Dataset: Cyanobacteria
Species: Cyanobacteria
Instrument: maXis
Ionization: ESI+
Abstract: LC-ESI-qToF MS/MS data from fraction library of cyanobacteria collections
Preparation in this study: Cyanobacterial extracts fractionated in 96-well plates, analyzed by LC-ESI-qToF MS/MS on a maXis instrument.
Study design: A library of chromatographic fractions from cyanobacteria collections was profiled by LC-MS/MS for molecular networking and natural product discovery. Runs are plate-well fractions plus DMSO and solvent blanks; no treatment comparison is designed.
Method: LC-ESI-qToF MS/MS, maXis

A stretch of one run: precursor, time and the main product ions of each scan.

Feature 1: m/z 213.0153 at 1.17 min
**large (over 25%)** 116.0043; 137.0011; 146.0056; 176.0078
**small (up to 25%)** 89.9796; 91.0625; 97.9612; 97.9933; 106.9988; 125.0115; 134.9799; 135.0531; 137.9996; 147.0011; 152.9883; 168.0237; 177.0067; 194.9993

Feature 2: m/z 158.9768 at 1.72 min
**large (over 25%)** 97.9944; 106.9985; 116.0042; 146.0059
**small (up to 25%)** 97.9656; 107.8876; 115.9654; 117.0037; 117.0694; 118.0034; 125.0072; 126.0111; 133.9797; 137.0009; 137.9949; 142.0858; 147.0027; 148.0019

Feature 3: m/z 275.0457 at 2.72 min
**large (over 25%)** 179.1063; 195.0917; 196.0980; 197.1185; 259.9956; 260.9952; 261.9923
**small (up to 25%)** 110.0064; 133.1073; 137.0712; 147.0527; 153.0728; 166.9939; 178.0367; 181.0747; 198.1155; 215.0973; 262.9904

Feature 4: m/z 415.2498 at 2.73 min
**large (over 25%)** 219.0996; 220.1002
**small (up to 25%)** 82.0505; 181.0520; 202.0897; 212.9868; 221.1353; 230.0863; 235.0200; 236.9639; 237.1143; 269.0751; 277.0116; 295.1419; 308.0611; 326.1506; 367.1417; 374.1530

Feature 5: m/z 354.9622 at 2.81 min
**large (over 25%)** 339.9019; 352.9291
**small (up to 25%)** 109.0970; 111.1194; 231.1072; 272.9370; 272.9985; 274.0046; 275.0415; 276.0035; 281.1734; 289.1768; 295.1215; 330.1046; 337.9024; 340.9087; 341.9026; 353.0522

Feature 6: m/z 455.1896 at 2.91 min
**large (over 25%)** 91.0530; 123.0251; 128.0597; 151.0778; 174.1185; 181.0224; 210.0754; 226.0297; 232.0884; 236.0855; 247.0601; 266.1162; 307.1116; 313.0820; 397.1436; 420.2094; 437.2296; 452.2021

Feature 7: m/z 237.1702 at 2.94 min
**large (over 25%)** 52.0715; 74.0153; 94.0042; 134.0997; 142.9769; 159.1177; 168.0625; 181.0846; 184.2058; 185.1089; 193.1229; 196.0845; 198.0901; 201.1712; 202.0753; 212.9866; 221.1238; 235.1292

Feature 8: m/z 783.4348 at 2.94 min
**large (over 25%)** 403.1724
**small (up to 25%)** 244.0731; 245.0782; 284.1389; 285.1028; 299.1219; 355.1560; 359.1810; 369.1650; 370.1717; 371.1472; 371.1871; 373.1616; 387.1798; 390.1853; 404.1735; 405.1860; 419.1478

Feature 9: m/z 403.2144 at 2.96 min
**large (over 25%)** 299.1276; 369.1661; 371.1469; 400.9149
**small (up to 25%)** 216.0742; 245.0795; 274.0103; 276.0131; 284.1383; 305.9986; 307.9964; 311.1252; 369.1242; 370.1725; 372.1494; 373.1584; 401.1568; 401.1897

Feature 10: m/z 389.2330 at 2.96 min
**large (over 25%)** 291.1224; 357.1672; 359.1822; 371.1854; 387.1774
**small (up to 25%)** 90.9619; 145.0662; 159.0452; 203.0762; 205.0417; 273.1046; 317.1274; 319.1523; 331.1573; 353.1660; 355.1514; 358.1724; 369.1724

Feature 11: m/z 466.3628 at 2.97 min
**large (over 25%)** 337.2507; 412.2840; 413.2856; 430.2948; 431.3004
**small (up to 25%)** 143.0851; 158.0826; 159.1129; 171.1188; 185.1359; 236.1617; 319.2424; 320.2435; 338.2559; 387.1780; 419.1474; 449.3060; 464.3436

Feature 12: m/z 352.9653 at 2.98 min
**large (over 25%)** 273.0013; 337.9034; 339.9027
**small (up to 25%)** 142.0717; 170.9298; 179.0731; 271.1640; 272.1807; 273.0831; 274.0086; 274.9995; 276.0142; 293.1516; 308.0000; 337.1722; 338.9065; 351.1827; 351.2177
